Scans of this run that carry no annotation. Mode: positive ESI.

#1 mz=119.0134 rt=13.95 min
m/z: 90.906 RelativeIntensity: 62.0, m/z: 96.008 RelativeIntensity: 68.0, m/z: 99.007 RelativeIntensity: 30.0, m/z: 104.938 RelativeIntensity: 74.0, m/z: 107.938 RelativeIntensity: 48.0, m/z: 108.008 RelativeIntensity: 100.0, m/z: 111.968 RelativeIntensity: 36.0, m/z: 112.976 RelativeIntensity: 56.0, m/z: 113.963 RelativeIntensity: 40.0, m/z: 116.973 RelativeIntensity: 44.0

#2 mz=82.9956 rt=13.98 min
m/z: 74.998 RelativeIntensity: 16.7, m/z: 75.995 RelativeIntensity: 12.9, m/z: 77.025 RelativeIntensity: 17.1, m/z: 77.997 RelativeIntensity: 100.0, m/z: 78.039 RelativeIntensity: 9.0, m/z: 79.015 RelativeIntensity: 13.3, m/z: 82.994 RelativeIntensity: 23.8

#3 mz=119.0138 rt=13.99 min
m/z: 90.900 RelativeIntensity: 25.7, m/z: 91.050 RelativeIntensity: 31.2, m/z: 92.000 RelativeIntensity: 40.4, m/z: 96.010 RelativeIntensity: 61.5, m/z: 99.013 RelativeIntensity: 28.5, m/z: 104.013 RelativeIntensity: 30.3, m/z: 107.017 RelativeIntensity: 34.9, m/z: 108.015 RelativeIntensity: 100.0, m/z: 109.021 RelativeIntensity: 22.9, m/z: 111.971 RelativeIntensity: 18.3, m/z: 113.962 RelativeIntensity: 39.5, m/z: 114.981 RelativeIntensity: 22.0, m/z: 115.962 RelativeIntensity: 27.5, m/z: 116.977 RelativeIntensity: 36.7

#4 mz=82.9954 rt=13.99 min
m/z: 77.001 RelativeIntensity: 17.8, m/z: 77.998 RelativeIntensity: 100.0, m/z: 80.021 RelativeIntensity: 13.3, m/z: 82.997 RelativeIntensity: 38.9

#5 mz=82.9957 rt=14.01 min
m/z: 77.001 RelativeIntensity: 23.7, m/z: 77.997 RelativeIntensity: 100.0, m/z: 78.963 RelativeIntensity: 32.9, m/z: 79.021 RelativeIntensity: 19.1

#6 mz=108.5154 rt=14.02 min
m/z: 77.001 RelativeIntensity: 17.9, m/z: 77.997 RelativeIntensity: 27.9, m/z: 81.900 RelativeIntensity: 4.8, m/z: 81.998 RelativeIntensity: 4.1, m/z: 82.995 RelativeIntensity: 6.9, m/z: 86.005 RelativeIntensity: 72.0, m/z: 87.002 RelativeIntensity: 100.0, m/z: 90.945 RelativeIntensity: 8.1, m/z: 96.007 RelativeIntensity: 30.6, m/z: 97.012 RelativeIntensity: 5.9, m/z: 97.956 RelativeIntensity: 4.4, m/z: 98.009 RelativeIntensity: 4.0, m/z: 99.013 RelativeIntensity: 4.4, m/z: 99.947 RelativeIntensity: 12.3

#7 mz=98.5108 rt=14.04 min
m/z: 77.000 RelativeIntensity: 4.4, m/z: 77.997 RelativeIntensity: 18.1, m/z: 78.875 RelativeIntensity: 3.2, m/z: 79.001 RelativeIntensity: 2.4, m/z: 82.994 RelativeIntensity: 3.4, m/z: 86.006 RelativeIntensity: 3.2, m/z: 87.003 RelativeIntensity: 100.0, m/z: 88.005 RelativeIntensity: 4.2, m/z: 90.008 RelativeIntensity: 2.6, m/z: 90.946 RelativeIntensity: 8.4, m/z: 96.008 RelativeIntensity: 39.5, m/z: 97.008 RelativeIntensity: 3.6

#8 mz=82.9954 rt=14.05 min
m/z: 77.001 RelativeIntensity: 100.0, m/z: 78.004 RelativeIntensity: 57.7, m/z: 79.518 RelativeIntensity: 71.8, m/z: 82.995 RelativeIntensity: 44.9

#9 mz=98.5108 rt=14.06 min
m/z: 74.950 RelativeIntensity: 2.9, m/z: 77.881 RelativeIntensity: 2.8, m/z: 77.998 RelativeIntensity: 45.1, m/z: 82.995 RelativeIntensity: 20.8, m/z: 86.005 RelativeIntensity: 12.3, m/z: 87.003 RelativeIntensity: 100.0, m/z: 88.023 RelativeIntensity: 2.8, m/z: 89.126 RelativeIntensity: 2.9, m/z: 90.009 RelativeIntensity: 9.5, m/z: 90.951 RelativeIntensity: 5.3, m/z: 91.100 RelativeIntensity: 2.7, m/z: 95.007 RelativeIntensity: 5.8, m/z: 96.007 RelativeIntensity: 56.2, m/z: 97.003 RelativeIntensity: 6.2

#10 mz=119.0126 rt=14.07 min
m/z: 85.006 RelativeIntensity: 24.5, m/z: 89.961 RelativeIntensity: 20.9, m/z: 94.944 RelativeIntensity: 31.8, m/z: 97.026 RelativeIntensity: 29.1, m/z: 108.013 RelativeIntensity: 100.0, m/z: 110.982 RelativeIntensity: 45.4, m/z: 111.973 RelativeIntensity: 29.1, m/z: 112.978 RelativeIntensity: 37.3, m/z: 113.960 RelativeIntensity: 55.5, m/z: 116.012 RelativeIntensity: 30.0, m/z: 119.016 RelativeIntensity: 80.9

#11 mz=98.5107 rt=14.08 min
m/z: 74.950 RelativeIntensity: 2.1, m/z: 77.015 RelativeIntensity: 2.5, m/z: 77.997 RelativeIntensity: 42.4, m/z: 82.994 RelativeIntensity: 4.5, m/z: 86.005 RelativeIntensity: 10.7, m/z: 86.972 RelativeIntensity: 2.2, m/z: 87.003 RelativeIntensity: 100.0, m/z: 89.009 RelativeIntensity: 3.6, m/z: 89.944 RelativeIntensity: 2.2, m/z: 90.947 RelativeIntensity: 8.7, m/z: 95.013 RelativeIntensity: 3.0, m/z: 95.987 RelativeIntensity: 3.6, m/z: 96.008 RelativeIntensity: 60.5, m/z: 97.004 RelativeIntensity: 4.6

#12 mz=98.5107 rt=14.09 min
m/z: 77.997 RelativeIntensity: 7.2, m/z: 78.998 RelativeIntensity: 8.9, m/z: 82.994 RelativeIntensity: 8.2, m/z: 86.007 RelativeIntensity: 2.3, m/z: 87.003 RelativeIntensity: 100.0, m/z: 87.050 RelativeIntensity: 2.5, m/z: 88.002 RelativeIntensity: 2.4, m/z: 88.950 RelativeIntensity: 2.3, m/z: 89.961 RelativeIntensity: 2.5, m/z: 90.008 RelativeIntensity: 8.9, m/z: 90.947 RelativeIntensity: 3.8, m/z: 96.009 RelativeIntensity: 34.9, m/z: 97.007 RelativeIntensity: 5.6

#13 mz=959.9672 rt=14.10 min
m/z: 357.076 RelativeIntensity: 8.4, m/z: 451.497 RelativeIntensity: 8.7, m/z: 566.291 RelativeIntensity: 11.9, m/z: 704.982 RelativeIntensity: 8.7, m/z: 735.325 RelativeIntensity: 11.3, m/z: 749.628 RelativeIntensity: 8.7, m/z: 764.840 RelativeIntensity: 10.6, m/z: 830.040 RelativeIntensity: 9.7, m/z: 867.036 RelativeIntensity: 8.4, m/z: 922.005 RelativeIntensity: 9.7, m/z: 932.916 RelativeIntensity: 8.7, m/z: 941.006 RelativeIntensity: 9.7, m/z: 958.007 RelativeIntensity: 12.6, m/z: 959.965 RelativeIntensity: 100.0

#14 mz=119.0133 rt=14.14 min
m/z: 80.998 RelativeIntensity: 74.4, m/z: 85.944 RelativeIntensity: 64.1, m/z: 89.960 RelativeIntensity: 51.3, m/z: 90.898 RelativeIntensity: 66.7, m/z: 99.014 RelativeIntensity: 97.4, m/z: 107.018 RelativeIntensity: 82.1, m/z: 108.007 RelativeIntensity: 100.0, m/z: 115.959 RelativeIntensity: 46.2, m/z: 119.014 RelativeIntensity: 59.0

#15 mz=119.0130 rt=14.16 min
m/z: 87.044 RelativeIntensity: 100.0, m/z: 99.975 RelativeIntensity: 89.6, m/z: 100.011 RelativeIntensity: 75.8

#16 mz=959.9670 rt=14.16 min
m/z: 219.208 RelativeIntensity: 9.1, m/z: 609.596 RelativeIntensity: 7.5, m/z: 638.843 RelativeIntensity: 7.8, m/z: 662.016 RelativeIntensity: 10.5, m/z: 677.977 RelativeIntensity: 15.0, m/z: 717.306 RelativeIntensity: 8.5, m/z: 729.080 RelativeIntensity: 7.8, m/z: 801.029 RelativeIntensity: 10.8, m/z: 846.226 RelativeIntensity: 10.8, m/z: 877.786 RelativeIntensity: 9.8, m/z: 918.721 RelativeIntensity: 9.5, m/z: 923.007 RelativeIntensity: 9.8, m/z: 957.989 RelativeIntensity: 51.0, m/z: 959.971 RelativeIntensity: 100.0

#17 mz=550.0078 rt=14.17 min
m/z: 115.958 RelativeIntensity: 25.4, m/z: 133.968 RelativeIntensity: 7.5, m/z: 229.919 RelativeIntensity: 4.7, m/z: 276.899 RelativeIntensity: 4.2, m/z: 525.990 RelativeIntensity: 4.7, m/z: 526.497 RelativeIntensity: 4.1, m/z: 526.990 RelativeIntensity: 100.0, m/z: 527.490 RelativeIntensity: 23.1, m/z: 527.991 RelativeIntensity: 13.8, m/z: 528.493 RelativeIntensity: 7.9, m/z: 528.995 RelativeIntensity: 4.9, m/z: 536.997 RelativeIntensity: 7.6, m/z: 537.992 RelativeIntensity: 5.9, m/z: 538.501 RelativeIntensity: 9.3

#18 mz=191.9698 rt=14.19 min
m/z: 113.030 RelativeIntensity: 12.7, m/z: 131.927 RelativeIntensity: 14.3, m/z: 131.946 RelativeIntensity: 19.2, m/z: 132.958 RelativeIntensity: 49.0, m/z: 141.983 RelativeIntensity: 16.3, m/z: 142.951 RelativeIntensity: 13.5, m/z: 149.940 RelativeIntensity: 16.7, m/z: 150.933 RelativeIntensity: 30.6, m/z: 150.967 RelativeIntensity: 38.8, m/z: 151.938 RelativeIntensity: 24.5, m/z: 168.947 RelativeIntensity: 12.7, m/z: 173.958 RelativeIntensity: 51.0, m/z: 187.957 RelativeIntensity: 12.7, m/z: 191.970 RelativeIntensity: 100.0

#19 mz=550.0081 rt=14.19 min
m/z: 115.960 RelativeIntensity: 12.2, m/z: 133.965 RelativeIntensity: 8.9, m/z: 321.930 RelativeIntensity: 6.3, m/z: 508.980 RelativeIntensity: 4.1, m/z: 526.007 RelativeIntensity: 5.2, m/z: 526.992 RelativeIntensity: 100.0, m/z: 527.495 RelativeIntensity: 26.0, m/z: 527.995 RelativeIntensity: 12.8, m/z: 528.996 RelativeIntensity: 5.4, m/z: 529.481 RelativeIntensity: 4.9, m/z: 536.996 RelativeIntensity: 9.6, m/z: 538.000 RelativeIntensity: 8.8, m/z: 538.502 RelativeIntensity: 8.0, m/z: 540.496 RelativeIntensity: 4.8

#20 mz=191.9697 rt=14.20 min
m/z: 90.949 RelativeIntensity: 14.7, m/z: 132.959 RelativeIntensity: 17.9, m/z: 133.962 RelativeIntensity: 22.6, m/z: 142.953 RelativeIntensity: 19.4, m/z: 143.031 RelativeIntensity: 13.1, m/z: 146.973 RelativeIntensity: 11.5, m/z: 149.961 RelativeIntensity: 21.0, m/z: 149.986 RelativeIntensity: 13.1, m/z: 150.968 RelativeIntensity: 24.6, m/z: 169.928 RelativeIntensity: 10.3, m/z: 173.960 RelativeIntensity: 51.2, m/z: 173.985 RelativeIntensity: 15.9, m/z: 175.969 RelativeIntensity: 11.5, m/z: 191.970 RelativeIntensity: 100.0

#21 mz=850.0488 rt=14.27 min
m/z: 222.014 RelativeIntensity: 4.1, m/z: 519.959 RelativeIntensity: 4.1, m/z: 543.962 RelativeIntensity: 4.9, m/z: 564.966 RelativeIntensity: 3.7, m/z: 644.384 RelativeIntensity: 4.4, m/z: 655.971 RelativeIntensity: 6.6, m/z: 675.999 RelativeIntensity: 6.8, m/z: 770.733 RelativeIntensity: 4.3, m/z: 771.404 RelativeIntensity: 3.7, m/z: 807.919 RelativeIntensity: 4.2, m/z: 808.001 RelativeIntensity: 100.0, m/z: 808.296 RelativeIntensity: 6.6, m/z: 808.998 RelativeIntensity: 22.0, m/z: 850.049 RelativeIntensity: 39.0

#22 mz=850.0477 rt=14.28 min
m/z: 175.986 RelativeIntensity: 3.7, m/z: 245.933 RelativeIntensity: 3.6, m/z: 247.928 RelativeIntensity: 3.6, m/z: 337.941 RelativeIntensity: 3.0, m/z: 463.201 RelativeIntensity: 3.5, m/z: 536.492 RelativeIntensity: 3.5, m/z: 543.958 RelativeIntensity: 4.6, m/z: 655.956 RelativeIntensity: 3.1, m/z: 675.973 RelativeIntensity: 11.8, m/z: 695.993 RelativeIntensity: 3.1, m/z: 807.998 RelativeIntensity: 100.0, m/z: 808.168 RelativeIntensity: 3.9, m/z: 809.002 RelativeIntensity: 13.1, m/z: 850.054 RelativeIntensity: 25.3

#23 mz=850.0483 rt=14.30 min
m/z: 299.925 RelativeIntensity: 7.1, m/z: 341.949 RelativeIntensity: 5.2, m/z: 543.955 RelativeIntensity: 7.8, m/z: 563.959 RelativeIntensity: 5.6, m/z: 573.120 RelativeIntensity: 4.8, m/z: 655.974 RelativeIntensity: 11.3, m/z: 675.981 RelativeIntensity: 18.5, m/z: 693.296 RelativeIntensity: 4.5, m/z: 807.894 RelativeIntensity: 5.2, m/z: 807.998 RelativeIntensity: 100.0, m/z: 808.780 RelativeIntensity: 5.1, m/z: 809.003 RelativeIntensity: 14.3, m/z: 811.047 RelativeIntensity: 4.9, m/z: 850.048 RelativeIntensity: 50.6

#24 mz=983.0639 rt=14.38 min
m/z: 143.906 RelativeIntensity: 8.2, m/z: 221.932 RelativeIntensity: 3.6, m/z: 543.968 RelativeIntensity: 4.5, m/z: 545.972 RelativeIntensity: 6.0, m/z: 570.671 RelativeIntensity: 4.5, m/z: 614.924 RelativeIntensity: 3.8, m/z: 638.665 RelativeIntensity: 4.1, m/z: 677.972 RelativeIntensity: 6.3, m/z: 759.779 RelativeIntensity: 4.3, m/z: 789.984 RelativeIntensity: 13.5, m/z: 922.009 RelativeIntensity: 100.0, m/z: 922.861 RelativeIntensity: 5.0, m/z: 923.008 RelativeIntensity: 23.8, m/z: 943.969 RelativeIntensity: 6.5

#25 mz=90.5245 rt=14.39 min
m/z: 77.997 RelativeIntensity: 48.6, m/z: 86.907 RelativeIntensity: 5.7, m/z: 87.002 RelativeIntensity: 100.0, m/z: 88.006 RelativeIntensity: 18.8, m/z: 88.999 RelativeIntensity: 9.7

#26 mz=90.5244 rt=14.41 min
m/z: 77.998 RelativeIntensity: 27.8, m/z: 79.018 RelativeIntensity: 4.6, m/z: 82.996 RelativeIntensity: 6.9, m/z: 87.004 RelativeIntensity: 100.0, m/z: 88.008 RelativeIntensity: 5.6

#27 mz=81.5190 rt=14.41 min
m/z: 76.440 RelativeIntensity: 7.3, m/z: 76.503 RelativeIntensity: 7.6, m/z: 76.771 RelativeIntensity: 7.9, m/z: 78.965 RelativeIntensity: 9.1, m/z: 79.017 RelativeIntensity: 100.0, m/z: 79.439 RelativeIntensity: 3.6

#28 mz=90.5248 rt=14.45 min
m/z: 77.957 RelativeIntensity: 7.3, m/z: 77.984 RelativeIntensity: 12.3, m/z: 77.999 RelativeIntensity: 30.0, m/z: 79.018 RelativeIntensity: 21.4, m/z: 82.996 RelativeIntensity: 10.5, m/z: 87.003 RelativeIntensity: 100.0, m/z: 88.003 RelativeIntensity: 22.7, m/z: 88.020 RelativeIntensity: 29.1

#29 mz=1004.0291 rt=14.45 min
m/z: 86.096 RelativeIntensity: 6.8, m/z: 299.289 RelativeIntensity: 7.8, m/z: 441.762 RelativeIntensity: 5.5, m/z: 508.833 RelativeIntensity: 6.8, m/z: 572.661 RelativeIntensity: 9.6, m/z: 661.551 RelativeIntensity: 7.6, m/z: 822.174 RelativeIntensity: 9.1, m/z: 862.203 RelativeIntensity: 7.3, m/z: 879.596 RelativeIntensity: 5.3, m/z: 922.020 RelativeIntensity: 10.3, m/z: 943.991 RelativeIntensity: 100.0, m/z: 944.085 RelativeIntensity: 7.6, m/z: 944.994 RelativeIntensity: 18.1, m/z: 945.053 RelativeIntensity: 6.8

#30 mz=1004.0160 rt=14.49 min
m/z: 125.031 RelativeIntensity: 6.1, m/z: 470.816 RelativeIntensity: 6.1, m/z: 494.302 RelativeIntensity: 9.7, m/z: 494.818 RelativeIntensity: 7.8, m/z: 510.504 RelativeIntensity: 6.8, m/z: 552.831 RelativeIntensity: 10.4, m/z: 754.757 RelativeIntensity: 6.1, m/z: 886.548 RelativeIntensity: 6.3, m/z: 925.604 RelativeIntensity: 6.3, m/z: 925.722 RelativeIntensity: 6.1, m/z: 926.539 RelativeIntensity: 6.1, m/z: 943.997 RelativeIntensity: 100.0, m/z: 944.981 RelativeIntensity: 12.4, m/z: 945.019 RelativeIntensity: 16.7

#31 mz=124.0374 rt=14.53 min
m/z: 80.049 RelativeIntensity: 2.6, m/z: 82.024 RelativeIntensity: 3.6, m/z: 85.007 RelativeIntensity: 4.1, m/z: 90.947 RelativeIntensity: 1.8, m/z: 98.988 RelativeIntensity: 2.8, m/z: 101.004 RelativeIntensity: 2.6, m/z: 111.002 RelativeIntensity: 2.3, m/z: 113.960 RelativeIntensity: 12.4, m/z: 119.011 RelativeIntensity: 2.3, m/z: 124.038 RelativeIntensity: 100.0

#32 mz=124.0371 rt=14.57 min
m/z: 80.049 RelativeIntensity: 11.2, m/z: 113.962 RelativeIntensity: 7.0, m/z: 124.037 RelativeIntensity: 100.0

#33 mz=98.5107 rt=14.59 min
m/z: 86.004 RelativeIntensity: 42.6, m/z: 87.004 RelativeIntensity: 78.7, m/z: 87.993 RelativeIntensity: 40.0, m/z: 90.007 RelativeIntensity: 37.3, m/z: 95.030 RelativeIntensity: 34.7, m/z: 96.008 RelativeIntensity: 100.0

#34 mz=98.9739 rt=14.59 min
m/z: 77.998 RelativeIntensity: 5.0, m/z: 87.003 RelativeIntensity: 5.8, m/z: 88.999 RelativeIntensity: 5.3, m/z: 96.004 RelativeIntensity: 1.9, m/z: 98.974 RelativeIntensity: 100.0

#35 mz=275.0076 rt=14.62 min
m/z: 112.079 RelativeIntensity: 11.3, m/z: 131.949 RelativeIntensity: 17.3, m/z: 142.957 RelativeIntensity: 14.0, m/z: 150.967 RelativeIntensity: 13.4, m/z: 151.968 RelativeIntensity: 12.5, m/z: 155.973 RelativeIntensity: 24.1, m/z: 173.964 RelativeIntensity: 31.8, m/z: 190.985 RelativeIntensity: 13.7, m/z: 191.971 RelativeIntensity: 100.0, m/z: 192.973 RelativeIntensity: 15.8, m/z: 209.977 RelativeIntensity: 15.8, m/z: 214.987 RelativeIntensity: 54.8, m/z: 231.985 RelativeIntensity: 14.6, m/z: 233.982 RelativeIntensity: 35.1

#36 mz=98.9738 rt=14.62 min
m/z: 81.116 RelativeIntensity: 1.8, m/z: 86.969 RelativeIntensity: 6.3, m/z: 87.003 RelativeIntensity: 24.2, m/z: 96.008 RelativeIntensity: 7.6, m/z: 98.974 RelativeIntensity: 100.0

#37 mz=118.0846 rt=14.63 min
m/z: 77.020 RelativeIntensity: 12.5, m/z: 93.014 RelativeIntensity: 7.8, m/z: 98.975 RelativeIntensity: 36.3, m/z: 99.976 RelativeIntensity: 5.3, m/z: 118.084 RelativeIntensity: 100.0

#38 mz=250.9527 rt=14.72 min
m/z: 118.937 RelativeIntensity: 12.2, m/z: 149.007 RelativeIntensity: 15.1, m/z: 157.065 RelativeIntensity: 9.5, m/z: 168.923 RelativeIntensity: 35.5, m/z: 176.046 RelativeIntensity: 12.5, m/z: 185.929 RelativeIntensity: 27.6, m/z: 185.961 RelativeIntensity: 9.9, m/z: 186.932 RelativeIntensity: 13.5, m/z: 189.002 RelativeIntensity: 9.5, m/z: 203.934 RelativeIntensity: 17.1, m/z: 209.925 RelativeIntensity: 20.1, m/z: 210.949 RelativeIntensity: 12.5, m/z: 227.934 RelativeIntensity: 100.0, m/z: 245.948 RelativeIntensity: 35.2

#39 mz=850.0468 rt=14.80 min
m/z: 216.952 RelativeIntensity: 3.3, m/z: 236.954 RelativeIntensity: 2.9, m/z: 245.934 RelativeIntensity: 5.1, m/z: 359.942 RelativeIntensity: 4.6, m/z: 563.969 RelativeIntensity: 3.7, m/z: 668.545 RelativeIntensity: 3.0, m/z: 675.979 RelativeIntensity: 11.5, m/z: 696.998 RelativeIntensity: 3.8, m/z: 775.628 RelativeIntensity: 4.7, m/z: 807.998 RelativeIntensity: 100.0, m/z: 808.928 RelativeIntensity: 4.3, m/z: 809.005 RelativeIntensity: 9.5, m/z: 847.843 RelativeIntensity: 4.6, m/z: 850.049 RelativeIntensity: 26.9

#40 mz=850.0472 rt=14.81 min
m/z: 108.950 RelativeIntensity: 4.1, m/z: 230.930 RelativeIntensity: 4.2, m/z: 245.936 RelativeIntensity: 4.8, m/z: 288.940 RelativeIntensity: 5.2, m/z: 471.956 RelativeIntensity: 5.3, m/z: 563.970 RelativeIntensity: 4.0, m/z: 656.971 RelativeIntensity: 4.9, m/z: 675.977 RelativeIntensity: 9.4, m/z: 781.224 RelativeIntensity: 4.4, m/z: 808.001 RelativeIntensity: 100.0, m/z: 808.948 RelativeIntensity: 4.7, m/z: 808.999 RelativeIntensity: 25.2, m/z: 809.125 RelativeIntensity: 4.3, m/z: 850.048 RelativeIntensity: 37.4

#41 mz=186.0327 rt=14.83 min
m/z: 84.958 RelativeIntensity: 15.9, m/z: 98.973 RelativeIntensity: 81.4, m/z: 116.986 RelativeIntensity: 25.0, m/z: 119.081 RelativeIntensity: 13.4, m/z: 125.982 RelativeIntensity: 11.6, m/z: 140.000 RelativeIntensity: 100.0, m/z: 144.990 RelativeIntensity: 23.3, m/z: 145.008 RelativeIntensity: 54.3, m/z: 158.011 RelativeIntensity: 23.3, m/z: 162.000 RelativeIntensity: 20.3, m/z: 162.997 RelativeIntensity: 21.6, m/z: 163.014 RelativeIntensity: 38.8, m/z: 164.028 RelativeIntensity: 31.5, m/z: 181.027 RelativeIntensity: 37.5

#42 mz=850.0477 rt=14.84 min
m/z: 215.968 RelativeIntensity: 3.1, m/z: 257.944 RelativeIntensity: 3.0, m/z: 451.954 RelativeIntensity: 4.1, m/z: 471.958 RelativeIntensity: 5.9, m/z: 501.281 RelativeIntensity: 3.5, m/z: 543.966 RelativeIntensity: 4.0, m/z: 593.995 RelativeIntensity: 3.5, m/z: 675.977 RelativeIntensity: 5.6, m/z: 695.980 RelativeIntensity: 4.2, m/z: 807.896 RelativeIntensity: 3.9, m/z: 808.000 RelativeIntensity: 100.0, m/z: 808.863 RelativeIntensity: 4.5, m/z: 809.002 RelativeIntensity: 11.8, m/z: 850.050 RelativeIntensity: 56.5

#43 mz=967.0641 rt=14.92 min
m/z: 124.037 RelativeIntensity: 15.5, m/z: 208.034 RelativeIntensity: 15.1, m/z: 250.914 RelativeIntensity: 15.9, m/z: 282.043 RelativeIntensity: 12.9, m/z: 428.345 RelativeIntensity: 12.1, m/z: 543.971 RelativeIntensity: 12.1, m/z: 557.969 RelativeIntensity: 13.4, m/z: 566.655 RelativeIntensity: 12.5, m/z: 667.165 RelativeIntensity: 12.1, m/z: 789.987 RelativeIntensity: 14.2, m/z: 872.115 RelativeIntensity: 12.1, m/z: 890.288 RelativeIntensity: 12.1, m/z: 922.012 RelativeIntensity: 100.0, m/z: 922.935 RelativeIntensity: 12.1

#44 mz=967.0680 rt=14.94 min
m/z: 259.079 RelativeIntensity: 7.5, m/z: 268.167 RelativeIntensity: 7.0, m/z: 288.017 RelativeIntensity: 9.8, m/z: 299.922 RelativeIntensity: 6.3, m/z: 565.980 RelativeIntensity: 9.8, m/z: 677.981 RelativeIntensity: 12.3, m/z: 701.212 RelativeIntensity: 6.3, m/z: 724.626 RelativeIntensity: 6.5, m/z: 782.649 RelativeIntensity: 7.5, m/z: 789.991 RelativeIntensity: 8.8, m/z: 799.169 RelativeIntensity: 6.8, m/z: 829.973 RelativeIntensity: 6.5, m/z: 922.008 RelativeIntensity: 100.0, m/z: 923.027 RelativeIntensity: 28.1

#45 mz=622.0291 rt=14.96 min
m/z: 186.896 RelativeIntensity: 14.2, m/z: 231.938 RelativeIntensity: 14.6, m/z: 233.893 RelativeIntensity: 14.2, m/z: 243.937 RelativeIntensity: 15.0, m/z: 267.937 RelativeIntensity: 17.7, m/z: 269.935 RelativeIntensity: 16.4, m/z: 290.928 RelativeIntensity: 20.3, m/z: 311.944 RelativeIntensity: 17.3, m/z: 343.845 RelativeIntensity: 11.9, m/z: 393.962 RelativeIntensity: 25.7, m/z: 413.977 RelativeIntensity: 19.0, m/z: 475.992 RelativeIntensity: 11.9, m/z: 535.490 RelativeIntensity: 15.0, m/z: 622.036 RelativeIntensity: 100.0

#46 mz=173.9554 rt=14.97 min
m/z: 84.959 RelativeIntensity: 12.9, m/z: 90.947 RelativeIntensity: 40.6, m/z: 98.974 RelativeIntensity: 8.7, m/z: 111.978 RelativeIntensity: 17.3, m/z: 116.983 RelativeIntensity: 7.7, m/z: 131.948 RelativeIntensity: 11.5, m/z: 132.957 RelativeIntensity: 100.0, m/z: 140.962 RelativeIntensity: 7.4, m/z: 142.954 RelativeIntensity: 36.1, m/z: 149.942 RelativeIntensity: 7.7, m/z: 149.959 RelativeIntensity: 21.1, m/z: 150.966 RelativeIntensity: 32.1, m/z: 155.975 RelativeIntensity: 67.1, m/z: 157.969 RelativeIntensity: 9.4

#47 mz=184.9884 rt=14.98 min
m/z: 95.086 RelativeIntensity: 15.9, m/z: 97.966 RelativeIntensity: 100.0, m/z: 98.974 RelativeIntensity: 83.1, m/z: 101.010 RelativeIntensity: 19.4, m/z: 113.963 RelativeIntensity: 26.2, m/z: 116.972 RelativeIntensity: 20.6, m/z: 117.978 RelativeIntensity: 15.9, m/z: 118.966 RelativeIntensity: 16.2, m/z: 141.954 RelativeIntensity: 45.9, m/z: 145.006 RelativeIntensity: 17.2, m/z: 158.977 RelativeIntensity: 22.5, m/z: 160.972 RelativeIntensity: 24.4, m/z: 163.017 RelativeIntensity: 46.6, m/z: 164.028 RelativeIntensity: 21.9

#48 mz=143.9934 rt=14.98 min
m/z: 79.042 RelativeIntensity: 8.1, m/z: 84.927 RelativeIntensity: 10.5, m/z: 84.958 RelativeIntensity: 9.1, m/z: 90.944 RelativeIntensity: 15.8, m/z: 97.966 RelativeIntensity: 21.4, m/z: 98.975 RelativeIntensity: 25.6, m/z: 101.007 RelativeIntensity: 31.9, m/z: 113.949 RelativeIntensity: 8.1, m/z: 113.965 RelativeIntensity: 9.5, m/z: 116.984 RelativeIntensity: 25.3, m/z: 119.018 RelativeIntensity: 14.0, m/z: 132.957 RelativeIntensity: 100.0, m/z: 139.024 RelativeIntensity: 15.4, m/z: 141.013 RelativeIntensity: 16.1

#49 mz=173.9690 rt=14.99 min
m/z: 90.946 RelativeIntensity: 15.5, m/z: 92.899 RelativeIntensity: 16.0, m/z: 98.973 RelativeIntensity: 9.6, m/z: 100.942 RelativeIntensity: 46.5, m/z: 111.981 RelativeIntensity: 17.8, m/z: 113.962 RelativeIntensity: 9.0, m/z: 130.991 RelativeIntensity: 9.0, m/z: 131.929 RelativeIntensity: 29.5, m/z: 132.957 RelativeIntensity: 100.0, m/z: 136.036 RelativeIntensity: 8.5, m/z: 142.953 RelativeIntensity: 14.0, m/z: 150.968 RelativeIntensity: 55.3, m/z: 153.981 RelativeIntensity: 10.6, m/z: 155.971 RelativeIntensity: 62.5

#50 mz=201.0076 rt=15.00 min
m/z: 98.974 RelativeIntensity: 100.0, m/z: 116.983 RelativeIntensity: 29.2, m/z: 126.964 RelativeIntensity: 5.8, m/z: 134.960 RelativeIntensity: 5.1, m/z: 134.995 RelativeIntensity: 8.5, m/z: 157.974 RelativeIntensity: 12.0, m/z: 158.977 RelativeIntensity: 6.2, m/z: 158.995 RelativeIntensity: 12.5, m/z: 160.969 RelativeIntensity: 5.4, m/z: 175.985 RelativeIntensity: 15.4, m/z: 176.022 RelativeIntensity: 5.6, m/z: 177.004 RelativeIntensity: 7.9, m/z: 177.980 RelativeIntensity: 4.8, m/z: 195.012 RelativeIntensity: 5.4

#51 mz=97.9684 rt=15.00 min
m/z: 80.973 RelativeIntensity: 25.3, m/z: 86.956 RelativeIntensity: 46.8, m/z: 87.004 RelativeIntensity: 100.0, m/z: 87.066 RelativeIntensity: 19.0, m/z: 90.942 RelativeIntensity: 32.9

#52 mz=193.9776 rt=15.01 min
m/z: 90.948 RelativeIntensity: 22.8, m/z: 98.977 RelativeIntensity: 18.5, m/z: 100.943 RelativeIntensity: 18.5, m/z: 107.047 RelativeIntensity: 13.8, m/z: 111.983 RelativeIntensity: 16.7, m/z: 132.957 RelativeIntensity: 54.0, m/z: 142.952 RelativeIntensity: 16.3, m/z: 150.966 RelativeIntensity: 33.0, m/z: 151.975 RelativeIntensity: 13.4, m/z: 155.973 RelativeIntensity: 100.0, m/z: 171.979 RelativeIntensity: 15.2, m/z: 173.962 RelativeIntensity: 26.4, m/z: 173.982 RelativeIntensity: 50.3, m/z: 191.968 RelativeIntensity: 21.4

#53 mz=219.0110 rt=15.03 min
m/z: 84.959 RelativeIntensity: 13.0, m/z: 98.974 RelativeIntensity: 100.0, m/z: 116.985 RelativeIntensity: 32.6, m/z: 131.008 RelativeIntensity: 12.1, m/z: 134.994 RelativeIntensity: 20.8, m/z: 138.956 RelativeIntensity: 12.1, m/z: 140.003 RelativeIntensity: 12.7, m/z: 151.051 RelativeIntensity: 12.1, m/z: 158.995 RelativeIntensity: 46.9, m/z: 164.114 RelativeIntensity: 12.7, m/z: 176.977 RelativeIntensity: 12.4, m/z: 193.002 RelativeIntensity: 13.7, m/z: 195.015 RelativeIntensity: 27.7, m/z: 217.105 RelativeIntensity: 50.1

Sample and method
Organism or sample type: Mus musculus
Instrument: maXis
Preparation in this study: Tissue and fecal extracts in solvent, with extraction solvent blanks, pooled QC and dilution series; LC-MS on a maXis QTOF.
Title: CalTech murine model autism study
